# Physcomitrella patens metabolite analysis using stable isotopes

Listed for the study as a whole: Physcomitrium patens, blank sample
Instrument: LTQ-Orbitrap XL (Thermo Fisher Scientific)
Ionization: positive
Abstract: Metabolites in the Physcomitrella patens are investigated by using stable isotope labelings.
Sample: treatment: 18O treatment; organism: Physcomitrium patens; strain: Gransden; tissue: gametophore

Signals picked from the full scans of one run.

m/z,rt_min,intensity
394.179,19.58,5.3e4
387.129,19.58,2.3e4
409.110,19.58,2.0e4
355.102,19.58,1.9e4
274.215,19.61,6.9e4
111.020,19.61,6.8e4
273.230,19.61,4.6e4
112.018,19.61,2.5e4
245.186,19.61,2.4e4
273.193,19.61,1.7e4
273.248,19.61,1.7e4
378.202,19.65,1.4e5
545.427,19.65,8.2e4
432.280,19.65,8.0e4
251.139,19.65,2.0e4
415.254,19.65,1.8e4
463.182,19.68,6.5e4
273.206,19.68,5.4e4
260.258,19.68,3.2e4
436.171,19.68,2.2e4
273.247,19.68,2.1e4
273.187,19.68,1.9e4
382.161,19.72,1.5e5
258.243,19.72,2.4e4
412.181,19.76,2.1e4
531.135,19.79,1.3e5
378.649,19.79,1.2e5
552.170,19.79,5.5e4
513.124,19.79,5.3e4
535.143,19.79,4.4e4
413.755,19.79,3.1e4
574.271,19.79,2.0e4
377.144,19.79,1.7e4
379.651,19.83,3.7e4
380.653,19.83,2.6e4
159.084,19.88,2.0e4
538.213,19.92,2.1e4
397.102,19.96,8.3e4
413.108,19.96,5.2e4
301.080,19.96,3.8e4
299.076,19.96,3.5e4
462.187,19.96,3.4e4
163.039,19.96,3.1e4
450.343,19.96,2.2e4
303.085,19.96,2.0e4
165.043,19.96,2.0e4
430.134,20.00,1.4e5
432.139,20.00,5.4e4
822.246,20.00,3.0e4
334.176,20.00,2.3e4
363.165,20.04,2.1e4
398.202,20.04,2.1e4
400.206,20.04,1.7e4
454.192,20.04,1.7e4
340.160,20.08,5.6e4
249.060,20.08,3.5e4
346.132,20.08,2.1e4
283.081,20.12,1.2e5
756.291,20.12,6.9e4
193.143,20.12,5.6e4
760.300,20.12,3.0e4
332.872,20.16,7.6e4
149.048,20.16,7.6e4
285.085,20.16,7.3e4
260.258,20.16,5.6e4
391.160,20.16,3.4e4
393.164,20.16,3.2e4
287.090,20.16,3.1e4
408.186,20.16,2.3e4
238.201,20.16,2.2e4
410.191,20.16,2.0e4
210.170,20.16,2.0e4
391.532,20.16,1.6e4
446.129,20.16,1.6e4
280.121,20.21,9.8e4
282.126,20.21,8.4e4
476.307,20.21,7.3e4
102.091,20.25,9.8e4
400.124,20.25,7.4e4
402.128,20.25,2.7e4
491.212,20.25,1.9e4
443.170,20.25,1.8e4
281.160,20.29,1.7e4
275.160,20.33,9.9e4
348.192,20.33,5.0e4
460.145,20.33,4.8e4
657.393,20.33,3.1e4
425.108,20.33,2.8e4
443.118,20.33,2.5e4
419.175,20.33,1.6e4
171.149,20.37,1.4e5
147.138,20.37,1.2e5
390.140,20.37,9.1e4
311.195,20.37,8.4e4
149.142,20.37,6.0e4
326.217,20.37,5.6e4
430.134,20.37,4.2e4
129.127,20.37,2.5e4
328.222,20.37,2.5e4
822.246,20.37,2.5e4
436.171,20.46,4.1e4
384.186,20.46,1.7e4
468.161,20.50,1.5e5
548.227,20.50,7.8e4
350.207,20.50,4.9e4
416.228,20.50,4.3e4
198.149,20.50,3.6e4
282.126,20.50,2.1e4
280.121,20.50,2.0e4
288.231,20.50,1.9e4
171.149,20.53,1.4e5
346.132,20.53,9.4e4
307.175,20.53,6.9e4
145.122,20.53,2.8e4
274.238,20.57,4.2e4
294.097,20.61,3.3e4
516.201,20.61,3.0e4
296.101,20.61,1.6e4
424.181,20.65,9.1e4
389.144,20.65,3.6e4
404.203,20.65,2.7e4
376.223,20.69,8.0e4
520.333,20.69,6.1e4
492.244,20.69,4.2e4
522.182,20.69,3.5e4
457.207,20.69,3.4e4
506.217,20.69,3.3e4
332.197,20.69,2.8e4
328.233,20.69,2.6e4
332.153,20.73,1.1e5
231.050,20.73,9.7e4
305.123,20.73,8.5e4
289.176,20.73,6.8e4
287.113,20.73,3.8e4
127.039,20.73,3.7e4
416.228,20.73,3.5e4
417.072,20.73,2.1e4
209.543,20.73,1.7e4
368.192,20.73,1.6e4
377.169,20.78,1.4e5
102.091,20.78,1.0e5
357.154,20.78,8.4e4
414.211,20.78,6.7e4
251.065,20.78,4.4e4
359.159,20.78,3.2e4
262.129,20.78,2.4e4
395.180,20.82,1.5e5
171.149,20.82,1.4e5
249.061,20.82,1.3e5
307.175,20.82,1.2e5
352.233,20.82,7.5e4
145.122,20.82,5.1e4
324.202,20.82,3.6e4
339.144,20.82,3.3e4
260.258,20.82,2.0e4
338.217,20.82,1.9e4
377.087,20.82,1.8e4
504.201,20.86,1.7e4
279.170,20.86,1.7e4
352.160,20.90,1.0e5
420.150,20.90,3.5e4
468.161,20.94,1.5e5
461.195,20.94,7.3e4
702.224,20.94,5.1e4
145.050,20.94,2.3e4
388.160,20.94,2.3e4
195.088,20.98,8.5e4
429.176,21.02,3.7e4
459.222,21.02,1.9e4
425.108,21.06,8.0e4
411.168,21.06,6.7e4
409.164,21.06,5.8e4
413.172,21.06,1.9e4
475.175,21.06,1.8e4
536.343,21.09,8.8e4
287.205,21.09,7.0e4
287.215,21.09,6.1e4
386.646,21.09,3.8e4
443.118,21.09,3.2e4
522.182,21.09,2.2e4
330.227,21.09,1.8e4
393.140,21.09,1.8e4
287.222,21.12,1.5e5
287.243,21.12,1.3e5
287.274,21.12,1.1e5
311.097,21.12,9.4e4
287.265,21.12,9.2e4
287.250,21.12,9.0e4
287.208,21.12,8.8e4
287.201,21.12,8.4e4
293.087,21.12,8.2e4
287.193,21.12,7.9e4
287.256,21.12,7.3e4
200.165,21.12,6.2e4
275.076,21.12,4.1e4
287.798,21.12,3.3e4
636.454,21.12,2.9e4
389.142,21.12,2.4e4
286.669,21.12,1.9e4
188.627,21.12,1.9e4
